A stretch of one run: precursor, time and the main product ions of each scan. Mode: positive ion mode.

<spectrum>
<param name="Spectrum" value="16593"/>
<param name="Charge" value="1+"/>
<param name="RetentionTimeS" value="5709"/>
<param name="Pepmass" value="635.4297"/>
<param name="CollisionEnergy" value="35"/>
<peak_mz>619.4020 618.4038 617.5712 599.7006 595.3095 589.4320 577.6008 574.1611 561.4597 463.2279</peak_mz>
<height>24 82 100 16 8 8 11 8 8 8</height>
</spectrum>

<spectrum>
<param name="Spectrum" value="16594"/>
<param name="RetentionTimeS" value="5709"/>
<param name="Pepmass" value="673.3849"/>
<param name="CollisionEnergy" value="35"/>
<peak_mz>655.5170 654.6005 629.2870 615.5613 614.8450 597.5767 587.0858 581.2570 567.2054 293.1461</peak_mz>
<height>76 57 26 100 22 13 23 40 57 17</height>
</spectrum>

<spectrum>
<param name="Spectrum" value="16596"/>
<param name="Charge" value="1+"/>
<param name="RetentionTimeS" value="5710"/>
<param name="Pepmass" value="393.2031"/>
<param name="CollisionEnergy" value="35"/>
<peak_mz>378.2101 376.8117 375.3358 374.3829 309.1918 239.0606 226.0614 223.1233 211.2345 203.0613</peak_mz>
<height>100 5 71 23 8 5 13 4 5 12</height>
</spectrum>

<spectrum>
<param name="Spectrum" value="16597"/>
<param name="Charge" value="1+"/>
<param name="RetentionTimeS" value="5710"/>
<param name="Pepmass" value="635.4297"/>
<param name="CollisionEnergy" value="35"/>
<peak_mz>618.5296 617.4836 616.5436 600.4716 599.4091 598.3607 589.5020 403.3458 385.4211 365.2734</peak_mz>
<height>15 100 55 6 8 8 6 5 6 6</height>
</spectrum>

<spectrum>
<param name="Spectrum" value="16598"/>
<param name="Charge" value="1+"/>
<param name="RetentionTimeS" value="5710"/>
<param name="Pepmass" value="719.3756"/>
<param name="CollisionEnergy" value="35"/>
<peak_mz>702.6856 701.4826 673.5755 630.7693 547.5143 508.3878 507.2490 470.1775 469.3596 407.3961</peak_mz>
<height>23 27 8 6 9 15 100 8 27 10</height>
</spectrum>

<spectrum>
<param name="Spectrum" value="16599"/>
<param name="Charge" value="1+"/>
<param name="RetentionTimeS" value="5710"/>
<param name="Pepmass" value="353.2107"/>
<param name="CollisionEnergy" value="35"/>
<peak_mz>335.2538 297.2035 271.2040 269.1768 255.1126 253.2247 215.1606 203.1859 191.1577 149.0305</peak_mz>
<height>63 21 25 41 100 30 14 64 22 40</height>
</spectrum>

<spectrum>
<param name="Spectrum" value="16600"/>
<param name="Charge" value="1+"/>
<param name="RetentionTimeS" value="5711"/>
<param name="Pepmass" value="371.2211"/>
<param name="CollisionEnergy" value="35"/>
<peak_mz>355.1840 353.1343 335.3535 297.0467 271.1484 269.2807 255.2567 203.1172 165.1243 149.0138</peak_mz>
<height>38 100 5 6 8 5 6 8 14 12</height>
</spectrum>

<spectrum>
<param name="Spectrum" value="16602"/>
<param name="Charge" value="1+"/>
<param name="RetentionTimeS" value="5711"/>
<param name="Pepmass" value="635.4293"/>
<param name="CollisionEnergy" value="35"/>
<peak_mz>618.3408 617.3979 616.5063 599.5334 598.4991 591.3404 575.5097 530.7686 459.4137 279.0097</peak_mz>
<height>16 100 73 14 7 6 8 6 5 6</height>
</spectrum>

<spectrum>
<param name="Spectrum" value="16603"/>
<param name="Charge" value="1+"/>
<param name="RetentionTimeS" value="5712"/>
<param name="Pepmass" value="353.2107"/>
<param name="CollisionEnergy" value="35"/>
<peak_mz>335.2885 297.1948 271.2301 269.2115 255.1483 253.2370 203.1207 191.1458 151.1035 149.0508</peak_mz>
<height>61 18 26 41 100 35 63 32 14 41</height>
</spectrum>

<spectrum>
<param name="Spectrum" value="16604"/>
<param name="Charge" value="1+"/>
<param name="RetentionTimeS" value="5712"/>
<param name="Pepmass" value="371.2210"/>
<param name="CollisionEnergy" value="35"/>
<peak_mz>355.0533 353.2878 352.3546 325.1684 271.1781 255.1769 253.2664 203.1434 165.1346 148.9309</peak_mz>
<height>43 100 23 7 16 8 7 8 16 9</height>
</spectrum>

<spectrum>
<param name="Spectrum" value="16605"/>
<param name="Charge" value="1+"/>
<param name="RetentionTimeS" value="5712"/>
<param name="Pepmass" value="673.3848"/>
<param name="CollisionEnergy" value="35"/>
<peak_mz>655.4886 654.4913 629.3748 615.4305 614.7830 587.1028 581.3134 567.3332 523.1520 293.0970</peak_mz>
<height>48 19 19 100 11 12 53 42 18 13</height>
</spectrum>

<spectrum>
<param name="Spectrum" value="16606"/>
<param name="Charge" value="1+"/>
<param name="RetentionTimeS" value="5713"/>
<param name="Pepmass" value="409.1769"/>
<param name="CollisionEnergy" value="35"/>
<peak_mz>391.3381 390.3719 373.3481 367.3026 365.2330 363.4103 351.2920 350.3962 349.3051 237.1431</peak_mz>
<height>96 100 10 13 7 12 19 8 14 7</height>
</spectrum>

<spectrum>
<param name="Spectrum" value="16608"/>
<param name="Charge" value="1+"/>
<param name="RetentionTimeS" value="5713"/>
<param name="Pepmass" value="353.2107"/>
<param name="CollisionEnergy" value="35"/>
<peak_mz>335.2232 297.2173 271.1612 269.2014 255.1516 253.1888 203.1044 191.1425 163.0919 149.0973</peak_mz>
<height>63 23 29 42 100 35 68 35 14 39</height>
</spectrum>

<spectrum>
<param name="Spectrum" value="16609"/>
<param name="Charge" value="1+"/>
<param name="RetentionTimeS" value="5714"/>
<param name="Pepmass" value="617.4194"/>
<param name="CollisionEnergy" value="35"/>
<peak_mz>600.4875 599.4294 582.4424 581.4351 559.5414 525.4138 431.3180 377.4127 224.9917 221.1994</peak_mz>
<height>39 100 10 16 14 8 26 9 11 9</height>
</spectrum>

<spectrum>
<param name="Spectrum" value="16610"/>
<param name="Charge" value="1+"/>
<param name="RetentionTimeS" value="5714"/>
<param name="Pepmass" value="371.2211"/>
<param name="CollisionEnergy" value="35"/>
<peak_mz>355.0687 353.2798 352.6629 271.1302 269.2443 255.1841 253.1310 203.1903 165.0516 149.0888</peak_mz>
<height>27 100 14 13 7 7 8 11 14 12</height>
</spectrum>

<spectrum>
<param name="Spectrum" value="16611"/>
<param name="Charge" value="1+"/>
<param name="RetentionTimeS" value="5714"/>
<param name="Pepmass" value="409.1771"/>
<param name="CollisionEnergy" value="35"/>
<peak_mz>391.3183 390.3971 373.0795 367.1598 351.3119 349.2069 325.3100 321.2649 259.1033 246.8326</peak_mz>
<height>90 100 7 7 23 8 9 7 8 9</height>
</spectrum>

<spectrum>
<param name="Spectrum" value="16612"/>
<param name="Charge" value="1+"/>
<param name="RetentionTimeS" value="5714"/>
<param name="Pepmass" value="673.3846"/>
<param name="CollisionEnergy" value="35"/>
<peak_mz>655.5515 654.6087 629.3461 615.4839 614.7906 587.2369 581.4473 567.3191 551.2847 292.9319</peak_mz>
<height>46 19 21 100 27 32 67 52 17 20</height>
</spectrum>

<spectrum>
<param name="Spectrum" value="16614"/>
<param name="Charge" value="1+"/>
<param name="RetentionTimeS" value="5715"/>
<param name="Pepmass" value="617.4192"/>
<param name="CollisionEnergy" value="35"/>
<peak_mz>600.5353 599.4583 582.5906 581.4568 559.5579 431.3643 299.1451 225.1878 221.1335 211.1413</peak_mz>
<height>43 100 14 17 18 27 8 9 11 7</height>
</spectrum>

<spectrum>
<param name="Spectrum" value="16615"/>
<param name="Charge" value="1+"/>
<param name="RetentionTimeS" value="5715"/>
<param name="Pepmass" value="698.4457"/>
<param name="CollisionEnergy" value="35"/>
<peak_mz>680.3567 679.6458 666.4640 645.6301 641.2496 614.5427 566.3569 564.0803 501.4767 488.6960</peak_mz>
<height>100 81 64 34 24 38 30 24 39 29</height>
</spectrum>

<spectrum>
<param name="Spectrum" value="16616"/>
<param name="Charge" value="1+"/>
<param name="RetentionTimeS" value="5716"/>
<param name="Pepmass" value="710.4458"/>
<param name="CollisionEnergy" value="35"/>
<peak_mz>693.7546 692.4798 691.6818 679.5618 664.4006 650.8703 624.5319 609.4903 534.0047 394.1032</peak_mz>
<height>26 100 52 17 74 13 15 19 12 22</height>
</spectrum>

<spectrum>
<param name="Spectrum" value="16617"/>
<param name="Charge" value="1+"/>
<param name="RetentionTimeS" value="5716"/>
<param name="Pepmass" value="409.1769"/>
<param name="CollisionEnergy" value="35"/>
<peak_mz>391.2787 390.3643 373.4503 363.2672 351.1841 349.3398 335.2738 317.1325 307.2267 245.1862</peak_mz>
<height>99 100 9 12 21 17 9 8 9 10</height>
</spectrum>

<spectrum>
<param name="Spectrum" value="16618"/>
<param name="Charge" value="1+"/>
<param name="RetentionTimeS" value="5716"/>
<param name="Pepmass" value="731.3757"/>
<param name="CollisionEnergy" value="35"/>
<peak_mz>713.5070 712.5482 672.9575 596.8120 513.3672 512.4310 507.3016 501.4453 491.5387 481.3032</peak_mz>
<height>56 18 19 15 13 17 100 22 19 21</height>
</spectrum>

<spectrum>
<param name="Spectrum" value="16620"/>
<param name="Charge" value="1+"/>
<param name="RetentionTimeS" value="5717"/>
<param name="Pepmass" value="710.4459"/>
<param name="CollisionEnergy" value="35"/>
<peak_mz>693.6230 692.5298 691.5540 664.6080 538.8745 515.9950 487.5887 482.3521 453.6556 424.6512</peak_mz>
<height>26 65 65 100 19 19 20 20 31 19</height>
</spectrum>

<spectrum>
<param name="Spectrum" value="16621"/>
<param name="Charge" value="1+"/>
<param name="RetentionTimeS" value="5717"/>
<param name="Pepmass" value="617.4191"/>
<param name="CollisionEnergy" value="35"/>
<peak_mz>600.5536 599.4940 581.4585 560.5821 559.5067 525.5002 431.2811 391.3990 225.1383 221.1299</peak_mz>
<height>28 100 14 7 12 7 29 8 7 9</height>
</spectrum>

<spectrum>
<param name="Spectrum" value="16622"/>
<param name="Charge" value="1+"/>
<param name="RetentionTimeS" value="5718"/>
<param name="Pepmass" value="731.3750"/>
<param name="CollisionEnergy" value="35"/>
<peak_mz>713.6928 712.8450 695.3411 677.3008 670.4516 589.5762 559.4767 507.3043 491.5219 481.3157</peak_mz>
<height>24 35 13 10 9 9 9 100 11 64</height>
</spectrum>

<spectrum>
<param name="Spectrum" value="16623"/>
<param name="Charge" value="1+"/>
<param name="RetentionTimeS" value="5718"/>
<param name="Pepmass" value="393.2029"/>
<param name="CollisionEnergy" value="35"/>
<peak_mz>379.2346 378.2545 376.3319 375.2280 365.2642 310.1885 295.1788 226.1627 203.1182 190.1165</peak_mz>
<height>27 100 13 34 5 4 5 8 9 7</height>
</spectrum>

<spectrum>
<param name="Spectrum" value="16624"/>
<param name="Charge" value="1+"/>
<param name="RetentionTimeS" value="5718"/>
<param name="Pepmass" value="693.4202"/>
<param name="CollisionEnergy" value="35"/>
<peak_mz>675.5424 674.6362 635.0326 605.4468 595.5618 520.4152 519.4432 414.4758 413.3531 381.1735</peak_mz>
<height>69 75 31 22 23 100 62 19 23 22</height>
</spectrum>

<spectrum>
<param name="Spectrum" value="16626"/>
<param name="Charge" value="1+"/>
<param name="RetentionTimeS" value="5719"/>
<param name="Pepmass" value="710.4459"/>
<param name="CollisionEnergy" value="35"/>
<peak_mz>692.5663 691.5174 665.6874 664.4673 651.4758 650.4658 647.5623 603.5725 461.3771 379.3499</peak_mz>
<height>34 83 35 100 19 24 20 32 28 23</height>
</spectrum>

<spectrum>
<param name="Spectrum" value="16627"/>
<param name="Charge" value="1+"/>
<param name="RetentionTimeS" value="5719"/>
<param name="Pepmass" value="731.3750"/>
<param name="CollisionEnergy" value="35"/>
<peak_mz>713.4269 712.5456 677.4454 671.4243 643.1107 559.5069 523.1776 507.2682 491.4569 481.2928</peak_mz>
<height>29 36 14 29 16 17 14 100 13 29</height>
</spectrum>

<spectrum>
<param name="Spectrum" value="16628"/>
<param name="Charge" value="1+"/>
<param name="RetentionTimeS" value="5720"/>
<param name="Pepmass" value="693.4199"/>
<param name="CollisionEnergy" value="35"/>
<peak_mz>675.7452 674.9893 619.4232 613.7300 595.7712 521.4597 520.5233 519.3701 464.4432 463.3486</peak_mz>
<height>60 75 23 23 46 30 100 32 22 25</height>
</spectrum>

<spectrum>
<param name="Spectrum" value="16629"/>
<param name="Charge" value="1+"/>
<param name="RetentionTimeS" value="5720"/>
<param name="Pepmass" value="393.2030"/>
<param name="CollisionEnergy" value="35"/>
<peak_mz>379.2301 378.2676 376.3167 375.2880 365.3277 360.2904 295.0215 225.9435 203.1743 190.2069</peak_mz>
<height>40 100 27 44 7 6 7 11 9 6</height>
</spectrum>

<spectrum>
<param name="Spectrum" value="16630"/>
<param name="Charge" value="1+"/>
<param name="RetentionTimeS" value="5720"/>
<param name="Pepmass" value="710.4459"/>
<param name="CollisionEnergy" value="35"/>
<peak_mz>693.6630 692.6871 665.4559 664.4329 585.3040 545.5963 483.3212 425.2117 401.3643 225.1982</peak_mz>
<height>97 33 100 32 30 30 45 30 27 32</height>
</spectrum>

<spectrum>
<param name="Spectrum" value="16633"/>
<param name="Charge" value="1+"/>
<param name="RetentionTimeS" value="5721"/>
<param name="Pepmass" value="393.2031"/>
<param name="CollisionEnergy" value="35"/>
<peak_mz>379.3349 378.2307 376.3750 375.3272 348.3723 296.1607 295.3195 226.2229 203.0622 189.0060</peak_mz>
<height>70 100 25 24 14 5 5 8 7 5</height>
</spectrum>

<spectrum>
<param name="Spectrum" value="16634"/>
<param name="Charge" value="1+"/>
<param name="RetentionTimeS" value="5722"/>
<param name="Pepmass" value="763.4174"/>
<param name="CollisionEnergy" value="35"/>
<peak_mz>745.6130 744.7946 720.1024 705.5370 621.3270 576.2883 573.5580 547.5207 528.3456 507.4777</peak_mz>
<height>100 51 26 42 28 27 22 31 24 44</height>
</spectrum>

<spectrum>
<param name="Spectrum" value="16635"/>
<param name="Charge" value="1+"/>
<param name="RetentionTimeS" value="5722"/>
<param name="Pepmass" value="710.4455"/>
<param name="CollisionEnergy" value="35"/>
<peak_mz>693.5834 692.5648 652.9309 651.4877 641.1892 608.1249 468.7017 427.8716 424.9594 283.2324</peak_mz>
<height>100 74 15 22 19 18 16 24 63 17</height>
</spectrum>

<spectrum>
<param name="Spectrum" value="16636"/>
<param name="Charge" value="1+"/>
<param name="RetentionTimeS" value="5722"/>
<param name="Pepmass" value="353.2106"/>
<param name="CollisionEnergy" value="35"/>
<peak_mz>336.3315 335.2400 297.2184 271.1740 269.1989 256.1381 255.1570 253.1426 203.1286 191.0405</peak_mz>
<height>27 53 21 23 37 29 100 33 86 21</height>
</spectrum>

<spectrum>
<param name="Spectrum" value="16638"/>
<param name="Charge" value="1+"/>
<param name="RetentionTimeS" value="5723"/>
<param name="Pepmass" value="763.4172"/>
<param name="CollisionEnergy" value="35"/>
<peak_mz>745.7587 745.0101 733.6845 719.7322 705.7580 703.0870 693.9502 687.6678 581.7692 527.6276</peak_mz>
<height>76 100 27 34 42 41 27 30 34 36</height>
</spectrum>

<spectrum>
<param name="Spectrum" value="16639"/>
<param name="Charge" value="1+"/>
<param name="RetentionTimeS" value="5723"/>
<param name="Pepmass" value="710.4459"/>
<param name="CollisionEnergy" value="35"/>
<peak_mz>693.6103 692.7637 675.7404 665.5480 652.6365 643.5488 609.5203 545.6620 511.2524 425.1888</peak_mz>
<height>100 62 30 52 25 24 31 36 30 33</height>
</spectrum>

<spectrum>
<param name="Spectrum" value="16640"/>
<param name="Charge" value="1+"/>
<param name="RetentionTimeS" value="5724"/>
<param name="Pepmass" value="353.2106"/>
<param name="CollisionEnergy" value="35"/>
<peak_mz>336.3043 335.2463 297.2050 271.2392 269.1720 256.1632 255.1795 253.1452 203.1079 191.0840</peak_mz>
<height>34 60 27 28 41 34 100 38 95 23</height>
</spectrum>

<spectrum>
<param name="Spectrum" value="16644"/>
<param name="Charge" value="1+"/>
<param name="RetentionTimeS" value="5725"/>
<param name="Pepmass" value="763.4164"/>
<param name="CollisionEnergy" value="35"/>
<peak_mz>745.5640 744.7370 732.6652 703.5390 675.5607 591.4175 589.5524 585.6401 465.4390 393.1006</peak_mz>
<height>84 100 24 33 28 25 27 31 31 26</height>
</spectrum>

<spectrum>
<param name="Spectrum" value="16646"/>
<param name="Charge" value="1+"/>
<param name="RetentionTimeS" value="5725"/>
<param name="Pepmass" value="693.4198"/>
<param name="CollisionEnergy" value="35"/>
<peak_mz>676.5751 675.6140 637.7003 620.6929 614.5942 595.4342 522.7133 503.4523 498.5171 428.2932</peak_mz>
<height>100 86 27 22 19 59 35 21 26 25</height>
</spectrum>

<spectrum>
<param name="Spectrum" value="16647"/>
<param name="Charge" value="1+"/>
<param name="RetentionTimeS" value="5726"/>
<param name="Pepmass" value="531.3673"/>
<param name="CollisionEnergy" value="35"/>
<peak_mz>513.4040 512.7028 495.5325 457.4896 421.3680 403.4654 323.2553 280.9374 279.2361 215.0737</peak_mz>
<height>100 17 9 7 8 7 6 8 9 9</height>
</spectrum>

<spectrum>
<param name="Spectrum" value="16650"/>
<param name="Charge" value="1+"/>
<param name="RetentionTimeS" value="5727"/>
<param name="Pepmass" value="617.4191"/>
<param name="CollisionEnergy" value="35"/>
<peak_mz>599.5226 598.5295 581.6085 559.5866 525.3860 499.5212 431.3884 391.3279 377.3302 221.1664</peak_mz>
<height>100 16 12 9 8 7 21 8 7 9</height>
</spectrum>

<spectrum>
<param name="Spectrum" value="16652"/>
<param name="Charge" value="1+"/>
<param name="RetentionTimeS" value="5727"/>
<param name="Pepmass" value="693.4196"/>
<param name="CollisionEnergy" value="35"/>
<peak_mz>676.4107 675.4426 663.4074 633.5096 614.7185 521.3352 505.5613 347.3210 341.3301 237.0685</peak_mz>
<height>100 82 18 20 19 31 16 26 16 14</height>
</spectrum>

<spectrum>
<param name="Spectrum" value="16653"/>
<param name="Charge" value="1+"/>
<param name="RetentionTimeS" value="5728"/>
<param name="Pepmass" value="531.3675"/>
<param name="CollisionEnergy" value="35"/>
<peak_mz>514.4338 513.4399 512.3527 495.4988 473.4378 469.2851 457.3362 447.4728 421.3804 279.1428</peak_mz>
<height>8 100 15 10 10 7 14 12 13 8</height>
</spectrum>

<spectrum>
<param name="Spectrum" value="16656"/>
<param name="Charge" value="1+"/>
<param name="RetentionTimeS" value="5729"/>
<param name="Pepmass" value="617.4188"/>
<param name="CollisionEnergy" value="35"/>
<peak_mz>599.5269 598.6285 581.5816 559.6083 431.3644 391.2989 377.2214 355.4238 299.2478 221.1320</peak_mz>
<height>100 23 12 10 23 7 7 6 6 9</height>
</spectrum>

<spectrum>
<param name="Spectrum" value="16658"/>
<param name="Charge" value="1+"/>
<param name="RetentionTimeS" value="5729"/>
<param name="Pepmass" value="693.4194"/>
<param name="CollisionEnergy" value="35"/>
<peak_mz>677.1049 676.4446 675.5960 663.5562 651.7111 595.5909 522.4484 521.3926 438.8808 437.2299</peak_mz>
<height>17 20 100 71 17 17 26 56 21 18</height>
</spectrum>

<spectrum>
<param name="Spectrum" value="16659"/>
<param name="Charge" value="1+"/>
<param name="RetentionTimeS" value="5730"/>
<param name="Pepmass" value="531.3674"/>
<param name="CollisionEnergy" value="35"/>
<peak_mz>513.4576 512.3489 495.5042 475.3301 457.3972 421.4462 387.2399 375.2512 299.2224 223.2791</peak_mz>
<height>100 13 18 7 8 13 9 9 8 9</height>
</spectrum>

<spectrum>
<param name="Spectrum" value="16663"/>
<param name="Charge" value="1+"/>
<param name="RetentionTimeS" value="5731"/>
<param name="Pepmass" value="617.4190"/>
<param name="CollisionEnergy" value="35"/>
<peak_mz>599.4811 598.5103 581.4578 559.4914 431.3822 413.3754 377.3873 287.3389 263.3065 209.1936</peak_mz>
<height>100 19 9 11 26 6 7 6 8 6</height>
</spectrum>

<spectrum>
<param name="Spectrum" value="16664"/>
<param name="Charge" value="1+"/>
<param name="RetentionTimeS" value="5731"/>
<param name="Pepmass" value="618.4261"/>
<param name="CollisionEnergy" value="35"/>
<peak_mz>600.5087 583.4653 582.4097 490.4783 432.3953 414.3954 383.2892 255.2733 233.1594 221.0917</peak_mz>
<height>100 17 64 23 17 20 17 17 23 22</height>
</spectrum>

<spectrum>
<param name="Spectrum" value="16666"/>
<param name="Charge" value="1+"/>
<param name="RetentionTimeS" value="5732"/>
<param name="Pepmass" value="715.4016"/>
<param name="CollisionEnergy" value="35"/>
<peak_mz>491.3627 465.3735</peak_mz>
<height>100 26</height>
</spectrum>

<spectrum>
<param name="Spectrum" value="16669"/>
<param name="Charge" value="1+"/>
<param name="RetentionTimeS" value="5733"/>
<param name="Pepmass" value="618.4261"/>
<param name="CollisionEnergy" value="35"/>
<peak_mz>601.5579 600.4959 582.4691 490.4776 432.3500 414.4825 383.4570 255.2233 233.0990 221.0880</peak_mz>
<height>24 92 100 18 17 27 30 29 27 22</height>
</spectrum>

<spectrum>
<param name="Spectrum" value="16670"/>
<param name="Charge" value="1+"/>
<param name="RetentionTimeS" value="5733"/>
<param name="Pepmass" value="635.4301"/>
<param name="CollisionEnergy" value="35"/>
<peak_mz>618.4092 617.5156 616.5541 599.4398 598.3362 589.5927 575.3864 427.3626 287.2322 224.2200</peak_mz>
<height>29 100 100 17 23 12 22 14 13 11</height>
</spectrum>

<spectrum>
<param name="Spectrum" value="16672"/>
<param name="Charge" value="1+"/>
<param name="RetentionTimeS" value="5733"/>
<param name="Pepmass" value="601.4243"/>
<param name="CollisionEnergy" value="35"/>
<peak_mz>583.5256 582.5457 565.3840 564.4224 508.5416 507.8092 411.2443 225.2392 222.1165 221.1095</peak_mz>
<height>55 100 11 15 30 15 14 11 12 32</height>
</spectrum>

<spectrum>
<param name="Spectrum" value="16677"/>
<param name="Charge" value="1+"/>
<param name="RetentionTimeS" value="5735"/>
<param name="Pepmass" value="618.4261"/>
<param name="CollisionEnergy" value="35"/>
<peak_mz>600.4774 582.4484 490.3419 432.3168 414.3480 383.2068 365.3392 255.2615 233.0511 221.0967</peak_mz>
<height>100 88 33 21 37 32 19 29 28 33</height>
</spectrum>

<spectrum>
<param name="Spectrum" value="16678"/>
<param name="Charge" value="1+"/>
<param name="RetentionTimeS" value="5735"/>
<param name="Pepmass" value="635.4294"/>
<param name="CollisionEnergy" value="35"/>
<peak_mz>618.4359 617.4605 616.3931 599.4777 598.5665 575.4595 573.5889 493.0750 462.5063 427.1444</peak_mz>
<height>12 91 100 10 13 17 8 10 9 12</height>
</spectrum>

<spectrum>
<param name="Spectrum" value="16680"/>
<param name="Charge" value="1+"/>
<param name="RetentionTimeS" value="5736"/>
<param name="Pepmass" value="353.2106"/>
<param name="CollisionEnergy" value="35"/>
<peak_mz>335.2205 297.2459 271.1852 269.2092 255.1558 253.1777 215.1381 203.1029 191.0761 149.0134</peak_mz>
<height>69 22 31 40 100 41 13 74 29 44</height>
</spectrum>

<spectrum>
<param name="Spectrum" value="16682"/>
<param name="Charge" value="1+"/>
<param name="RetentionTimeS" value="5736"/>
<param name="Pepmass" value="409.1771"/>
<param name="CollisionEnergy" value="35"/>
<peak_mz>391.2553 390.3849 372.1667 367.0362 363.2653 353.2613 351.3379 349.1829 319.3901 236.9036</peak_mz>
<height>100 91 11 13 18 11 18 18 18 16</height>
</spectrum>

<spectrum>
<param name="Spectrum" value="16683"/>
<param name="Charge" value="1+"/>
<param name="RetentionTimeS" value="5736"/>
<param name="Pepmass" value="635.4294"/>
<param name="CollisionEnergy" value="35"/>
<peak_mz>618.5432 617.4626 616.4139 599.5176 577.5153 575.3317 524.2784 491.2394 445.3428 427.1245</peak_mz>
<height>12 100 97 14 16 20 9 10 18 9</height>
</spectrum>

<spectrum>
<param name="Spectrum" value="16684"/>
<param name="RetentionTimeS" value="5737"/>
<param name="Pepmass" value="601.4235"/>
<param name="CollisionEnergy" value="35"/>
<peak_mz>583.5151 582.5311 565.4102 564.5246 542.5742 415.3549 392.3405 249.1053 222.1557 221.1621</peak_mz>
<height>83 100 16 21 17 14 13 12 19 33</height>
</spectrum>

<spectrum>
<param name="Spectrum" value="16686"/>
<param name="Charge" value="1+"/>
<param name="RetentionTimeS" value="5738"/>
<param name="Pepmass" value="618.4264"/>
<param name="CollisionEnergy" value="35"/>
<peak_mz>600.4863 599.5141 582.4690 431.4133 383.3182 263.2591 255.2050 233.1893 225.1725 221.1963</peak_mz>
<height>70 100 80 22 21 15 18 20 16 29</height>
</spectrum>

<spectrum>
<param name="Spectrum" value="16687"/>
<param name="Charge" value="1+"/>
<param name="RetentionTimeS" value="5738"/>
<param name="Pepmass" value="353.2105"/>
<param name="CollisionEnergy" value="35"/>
<peak_mz>335.2142 297.2005 271.2475 269.1857 255.1305 253.2038 203.1049 191.1378 163.1028 149.0243</peak_mz>
<height>62 22 25 44 100 36 69 30 16 39</height>
</spectrum>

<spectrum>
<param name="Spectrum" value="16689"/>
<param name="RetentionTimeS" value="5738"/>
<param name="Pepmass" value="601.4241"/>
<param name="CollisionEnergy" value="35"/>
<peak_mz>583.4969 582.5063 565.6208 564.7134 557.4733 509.4905 508.4657 392.3233 222.2422 221.1039</peak_mz>
<height>86 100 14 24 13 13 40 14 14 26</height>
</spectrum>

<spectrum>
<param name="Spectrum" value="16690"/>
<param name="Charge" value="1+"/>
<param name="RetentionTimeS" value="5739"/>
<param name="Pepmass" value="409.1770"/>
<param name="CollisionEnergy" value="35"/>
<peak_mz>392.3943 391.3392 373.2208 367.7719 353.3421 351.3776 349.2501 347.0627 247.2393 195.1386</peak_mz>
<height>6 100 7 9 6 11 19 8 9 12</height>
</spectrum>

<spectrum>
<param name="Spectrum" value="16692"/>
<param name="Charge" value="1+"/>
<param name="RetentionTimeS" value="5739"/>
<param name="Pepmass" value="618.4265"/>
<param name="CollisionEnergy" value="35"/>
<peak_mz>600.4477 599.4538 582.5514 431.2064 414.3954 383.2341 255.2536 233.2191 225.0919 221.2241</peak_mz>
<height>100 100 94 34 21 28 27 28 21 31</height>
</spectrum>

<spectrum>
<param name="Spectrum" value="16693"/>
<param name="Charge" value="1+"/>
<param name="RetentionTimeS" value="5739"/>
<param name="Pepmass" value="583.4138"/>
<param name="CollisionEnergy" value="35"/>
<peak_mz>565.4556 564.5290 547.4846 509.3736 491.5140 397.4150 357.2837 301.3225 221.0793 209.0556</peak_mz>
<height>100 24 16 9 28 7 7 7 15 9</height>
</spectrum>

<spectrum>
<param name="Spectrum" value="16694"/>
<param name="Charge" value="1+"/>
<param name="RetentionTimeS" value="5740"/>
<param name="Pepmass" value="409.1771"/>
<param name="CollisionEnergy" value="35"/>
<peak_mz>391.3067 390.4268 380.4215 363.3203 351.2686 349.0013 311.3296 287.1346 263.3295 251.2046</peak_mz>
<height>90 100 9 7 17 14 7 8 8 7</height>
</spectrum>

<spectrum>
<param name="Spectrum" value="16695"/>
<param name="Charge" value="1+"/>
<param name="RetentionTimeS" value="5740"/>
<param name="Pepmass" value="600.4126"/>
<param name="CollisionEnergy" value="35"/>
<peak_mz>582.4569 581.5032 563.4505 515.4212 508.4045 507.4314 431.4578 419.4666 391.3362 221.1567</peak_mz>
<height>49 100 14 16 20 56 20 16 22 47</height>
</spectrum>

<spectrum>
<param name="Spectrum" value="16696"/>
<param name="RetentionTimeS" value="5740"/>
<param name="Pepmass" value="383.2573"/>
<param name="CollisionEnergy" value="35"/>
<peak_mz>365.4139 364.8132 340.2541 299.1872 287.1871 281.2120 221.1385 209.0485 203.1089 175.0668</peak_mz>
<height>63 21 18 24 21 18 100 21 20 20</height>
</spectrum>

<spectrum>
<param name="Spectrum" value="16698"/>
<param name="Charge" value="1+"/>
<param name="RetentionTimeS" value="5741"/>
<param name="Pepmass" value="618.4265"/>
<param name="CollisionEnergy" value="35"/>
<peak_mz>600.4470 599.4774 582.5673 490.4211 431.4106 414.4437 383.3380 255.2627 225.1834 221.0237</peak_mz>
<height>76 100 66 22 20 20 19 19 20 30</height>
</spectrum>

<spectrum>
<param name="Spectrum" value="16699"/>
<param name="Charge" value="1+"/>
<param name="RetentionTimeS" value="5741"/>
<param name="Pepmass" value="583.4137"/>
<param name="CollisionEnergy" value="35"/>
<peak_mz>565.5491 564.5216 547.4965 525.5895 509.4125 491.5767 343.2413 225.2246 221.1067 209.1508</peak_mz>
<height>100 12 10 6 8 23 6 6 15 6</height>
</spectrum>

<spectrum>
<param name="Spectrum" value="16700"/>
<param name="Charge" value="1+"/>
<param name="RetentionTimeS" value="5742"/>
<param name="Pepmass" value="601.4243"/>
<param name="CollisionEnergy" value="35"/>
<peak_mz>584.4333 583.4719 566.4299 565.5065 509.3528 473.1755 411.3727 379.2844 286.1630 221.1140</peak_mz>
<height>35 100 9 22 16 7 14 8 7 9</height>
</spectrum>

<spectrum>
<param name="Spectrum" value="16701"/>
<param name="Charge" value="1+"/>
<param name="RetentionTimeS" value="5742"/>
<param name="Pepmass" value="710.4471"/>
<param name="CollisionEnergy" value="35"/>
<peak_mz>693.8458 692.7089 691.8212 664.0577 663.2369 651.4363 608.3688 556.2869 526.5752 422.5149</peak_mz>
<height>30 100 89 56 31 46 43 36 45 30</height>
</spectrum>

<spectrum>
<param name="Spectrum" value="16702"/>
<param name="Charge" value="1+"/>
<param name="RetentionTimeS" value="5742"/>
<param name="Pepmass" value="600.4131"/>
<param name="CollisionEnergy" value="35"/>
<peak_mz>582.4878 581.4830 563.5684 541.4809 515.3900 508.3991 507.4359 391.3300 377.3449 221.1792</peak_mz>
<height>54 100 21 12 11 14 57 22 20 35</height>
</spectrum>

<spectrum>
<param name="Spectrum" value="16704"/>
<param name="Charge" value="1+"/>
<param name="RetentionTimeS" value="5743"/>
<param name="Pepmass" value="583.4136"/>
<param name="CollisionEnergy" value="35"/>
<peak_mz>565.5073 564.6162 547.5131 525.5231 509.3456 491.5063 375.3931 233.1819 225.1512 221.0373</peak_mz>
<height>100 22 20 8 9 21 12 7 10 11</height>
</spectrum>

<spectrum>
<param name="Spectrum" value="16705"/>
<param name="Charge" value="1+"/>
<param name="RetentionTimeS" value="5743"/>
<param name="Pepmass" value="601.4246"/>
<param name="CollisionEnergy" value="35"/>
<peak_mz>584.5163 583.4854 566.5103 565.5302 509.4593 415.3679 393.2855 275.2908 225.0326 221.1298</peak_mz>
<height>37 100 7 19 13 11 9 8 10 9</height>
</spectrum>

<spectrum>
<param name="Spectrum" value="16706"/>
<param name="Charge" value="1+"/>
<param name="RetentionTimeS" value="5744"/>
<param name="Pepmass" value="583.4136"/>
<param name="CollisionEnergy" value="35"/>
<peak_mz>566.4416 565.4760 548.6192 547.5257 509.2682 492.5178 491.5262 403.1147 375.3593 221.1245</peak_mz>
<height>43 100 8 8 10 9 22 8 8 15</height>
</spectrum>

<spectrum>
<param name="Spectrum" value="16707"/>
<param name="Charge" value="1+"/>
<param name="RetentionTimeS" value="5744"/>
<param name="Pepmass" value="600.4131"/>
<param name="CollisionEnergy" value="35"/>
<peak_mz>582.5038 581.5024 563.4418 508.4932 507.4395 431.3483 391.2284 377.4112 233.1635 221.0954</peak_mz>
<height>47 100 17 17 47 11 20 20 11 45</height>
</spectrum>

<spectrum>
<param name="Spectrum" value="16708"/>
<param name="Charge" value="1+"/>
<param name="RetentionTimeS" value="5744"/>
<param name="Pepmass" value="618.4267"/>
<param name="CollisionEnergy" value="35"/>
<peak_mz>602.5303 601.4398 583.4076 561.4911 491.4860 415.3788 384.3602 366.3855 233.1889 221.1192</peak_mz>
<height>28 84 100 20 22 26 19 17 21 20</height>
</spectrum>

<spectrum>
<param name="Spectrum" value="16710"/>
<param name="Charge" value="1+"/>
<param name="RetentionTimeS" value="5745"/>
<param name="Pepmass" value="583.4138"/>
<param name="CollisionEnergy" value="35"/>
<peak_mz>566.5261 565.4656 547.5075 492.5060 491.4874 375.1664 357.3621 343.2467 225.2263 221.1730</peak_mz>
<height>56 100 12 15 20 10 9 11 8 15</height>
</spectrum>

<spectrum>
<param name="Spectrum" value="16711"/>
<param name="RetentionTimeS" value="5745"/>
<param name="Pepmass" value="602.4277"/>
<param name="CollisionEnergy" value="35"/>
<peak_mz>584.4213 583.4600 566.6922 565.5195 558.4365 509.4465 393.2852 323.3834 249.2171 221.0555</peak_mz>
<height>44 100 11 25 7 14 7 8 7 13</height>
</spectrum>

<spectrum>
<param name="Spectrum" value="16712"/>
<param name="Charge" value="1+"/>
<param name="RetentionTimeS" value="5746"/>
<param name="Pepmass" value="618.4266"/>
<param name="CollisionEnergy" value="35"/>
<peak_mz>602.4827 601.4815 584.4718 583.4633 561.4376 433.4077 384.3437 255.2142 233.1606 221.2164</peak_mz>
<height>36 92 16 100 24 16 22 16 20 21</height>
</spectrum>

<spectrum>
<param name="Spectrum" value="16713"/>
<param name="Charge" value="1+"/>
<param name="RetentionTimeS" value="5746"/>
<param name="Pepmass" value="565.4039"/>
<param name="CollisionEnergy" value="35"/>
<peak_mz>547.4521 509.4557 507.5159 505.4172 473.4305 433.1167 407.4538 397.4655 271.1854 253.2160</peak_mz>
<height>37 6 4 6 8 42 4 7 100 5</height>
</spectrum>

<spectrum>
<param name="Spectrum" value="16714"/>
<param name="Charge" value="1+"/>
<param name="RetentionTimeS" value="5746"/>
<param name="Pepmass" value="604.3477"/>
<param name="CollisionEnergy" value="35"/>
<peak_mz>586.4951 585.4562 573.3105 567.3760 557.2928 423.4432 405.3227 387.3159 369.2213 309.2099</peak_mz>
<height>80 100 20 19 15 27 69 60 32 15</height>
</spectrum>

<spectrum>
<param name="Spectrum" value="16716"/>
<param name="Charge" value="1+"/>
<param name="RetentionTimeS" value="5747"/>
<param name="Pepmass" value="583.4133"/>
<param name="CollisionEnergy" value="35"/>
<peak_mz>566.5254 565.4667 547.4892 525.6053 491.3671 403.4456 301.1070 235.2505 221.0867 209.1956</peak_mz>
<height>65 100 14 12 28 11 9 9 24 9</height>
</spectrum>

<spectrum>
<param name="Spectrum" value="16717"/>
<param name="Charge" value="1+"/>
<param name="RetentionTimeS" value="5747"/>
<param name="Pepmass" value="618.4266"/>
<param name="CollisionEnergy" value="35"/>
<peak_mz>602.5801 601.4398 583.4489 561.3472 491.4789 415.3674 270.2217 256.2963 255.2154 233.1950</peak_mz>
<height>22 100 85 21 26 17 16 16 21 18</height>
</spectrum>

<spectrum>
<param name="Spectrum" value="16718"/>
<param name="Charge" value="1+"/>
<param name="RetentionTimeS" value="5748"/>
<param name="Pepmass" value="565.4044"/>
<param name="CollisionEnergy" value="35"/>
<peak_mz>547.4129 546.4631 529.4900 509.4153 507.4050 473.4304 433.0782 425.3929 271.1736 221.1204</peak_mz>
<height>35 6 5 7 8 10 45 6 100 6</height>
</spectrum>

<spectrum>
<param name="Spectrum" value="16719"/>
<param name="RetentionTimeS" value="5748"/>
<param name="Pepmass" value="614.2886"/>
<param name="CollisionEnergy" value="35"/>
<peak_mz>596.4200 595.4194 567.6357 563.9586 553.4759 525.5170 521.3566 441.3193 357.0986 335.2316</peak_mz>
<height>43 100 23 9 19 13 9 10 10 10</height>
</spectrum>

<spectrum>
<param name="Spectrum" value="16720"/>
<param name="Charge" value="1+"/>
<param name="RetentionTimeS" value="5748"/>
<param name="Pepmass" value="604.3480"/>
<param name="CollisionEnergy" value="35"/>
<peak_mz>586.6049 585.5939 559.1856 529.3171 423.3303 405.3538 387.2327 369.4567 351.3798 341.2034</peak_mz>
<height>72 100 22 20 23 76 53 49 20 25</height>
</spectrum>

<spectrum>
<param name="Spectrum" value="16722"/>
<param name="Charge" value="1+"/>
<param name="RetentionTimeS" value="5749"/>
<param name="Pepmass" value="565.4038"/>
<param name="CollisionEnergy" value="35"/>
<peak_mz>547.4795 546.8576 507.4020 473.5419 465.4472 433.0991 309.2973 281.3159 271.1458 221.1379</peak_mz>
<height>42 13 11 15 7 51 8 9 100 9</height>
</spectrum>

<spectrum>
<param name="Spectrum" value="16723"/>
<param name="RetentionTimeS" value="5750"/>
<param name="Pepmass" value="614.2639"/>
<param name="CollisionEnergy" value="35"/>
<peak_mz>597.4037 596.4342 595.4323 578.5287 577.4843 567.4689 555.2891 553.4453 552.0788 525.4080</peak_mz>
<height>28 48 100 15 20 13 15 15 12 14</height>
</spectrum>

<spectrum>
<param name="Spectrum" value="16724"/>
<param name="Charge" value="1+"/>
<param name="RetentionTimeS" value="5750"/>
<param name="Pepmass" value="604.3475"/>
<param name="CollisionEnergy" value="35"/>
<peak_mz>586.5453 585.4470 567.4592 545.4000 543.6132 453.3863 423.4161 405.2772 387.2928 369.2604</peak_mz>
<height>74 100 18 20 18 18 29 76 48 27</height>
</spectrum>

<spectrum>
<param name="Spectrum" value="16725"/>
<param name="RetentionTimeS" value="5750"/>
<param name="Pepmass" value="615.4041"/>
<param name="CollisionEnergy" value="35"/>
<peak_mz>597.4466 596.4286 579.5339 559.3409 557.1839 523.3881 515.2315 435.3480 429.3283 221.0790</peak_mz>
<height>100 26 10 8 12 31 9 10 8 17</height>
</spectrum>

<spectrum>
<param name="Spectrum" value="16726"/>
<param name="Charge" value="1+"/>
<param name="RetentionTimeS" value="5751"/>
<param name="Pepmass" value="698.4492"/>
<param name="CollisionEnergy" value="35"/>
<peak_mz>681.6602 680.3685 679.5974 645.5392 641.3350 637.9133 623.6872 443.4433 428.0472 335.3427</peak_mz>
<height>20 100 50 14 15 18 17 15 23 17</height>
</spectrum>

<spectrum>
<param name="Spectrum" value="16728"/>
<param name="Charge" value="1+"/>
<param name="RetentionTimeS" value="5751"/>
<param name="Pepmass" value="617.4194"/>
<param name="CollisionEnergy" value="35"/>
<peak_mz>599.5316 598.5031 581.3991 559.4857 523.9265 431.4533 377.4246 365.3799 299.2268 207.0921</peak_mz>
<height>100 33 17 18 8 17 10 9 9 8</height>
</spectrum>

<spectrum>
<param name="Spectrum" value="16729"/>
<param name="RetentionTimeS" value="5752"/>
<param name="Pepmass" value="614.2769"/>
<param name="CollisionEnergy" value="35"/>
<peak_mz>597.5458 596.7676 595.6468 594.8544 585.2382 577.4958 567.8154 553.3889 425.4506 321.3951</peak_mz>
<height>9 34 100 8 8 10 11 10 13 15</height>
</spectrum>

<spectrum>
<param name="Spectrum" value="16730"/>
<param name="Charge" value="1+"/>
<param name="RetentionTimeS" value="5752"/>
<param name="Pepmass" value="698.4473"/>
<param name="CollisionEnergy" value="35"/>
<peak_mz>680.5003 679.7957 666.2695 661.6226 639.5530 515.6565 501.5211 451.4075 435.3043 403.3806</peak_mz>
<height>100 80 31 23 34 27 46 47 40 22</height>
</spectrum>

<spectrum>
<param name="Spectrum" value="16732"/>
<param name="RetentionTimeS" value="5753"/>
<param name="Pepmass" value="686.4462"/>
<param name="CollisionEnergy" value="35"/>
<peak_mz>668.7827 667.8414 656.7153 650.5403 455.9282 448.3028 391.7494 358.7985 356.1475 341.3190</peak_mz>
<height>100 68 29 31 31 26 22 23 27 26</height>
</spectrum>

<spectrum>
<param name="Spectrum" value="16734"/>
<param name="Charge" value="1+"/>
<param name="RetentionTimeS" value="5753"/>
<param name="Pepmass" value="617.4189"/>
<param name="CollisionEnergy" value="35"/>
<peak_mz>599.4980 598.6067 581.5592 559.5875 525.5954 524.4749 431.4053 391.4133 273.2325 247.1924</peak_mz>
<height>100 34 17 14 7 9 27 10 7 8</height>
</spectrum>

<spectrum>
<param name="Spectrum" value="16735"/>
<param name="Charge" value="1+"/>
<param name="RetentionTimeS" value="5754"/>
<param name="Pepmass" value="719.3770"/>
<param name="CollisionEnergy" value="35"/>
<peak_mz>701.3684 700.6028 673.6246 660.7673 619.5400 592.6599 578.5255 535.0548 519.4208 441.2240</peak_mz>
<height>76 100 17 17 18 17 17 16 75 37</height>
</spectrum>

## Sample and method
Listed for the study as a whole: Petroselinum crispum, blank sample
Instrument: LTQ-FT (Thermo Fisher Scientific)
Sample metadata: organism: Petroselinum crispum; cultivar: Paramount; tissue: shoot; treatment: cultivation shelf grown
Data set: LC-MS analysis of parsley
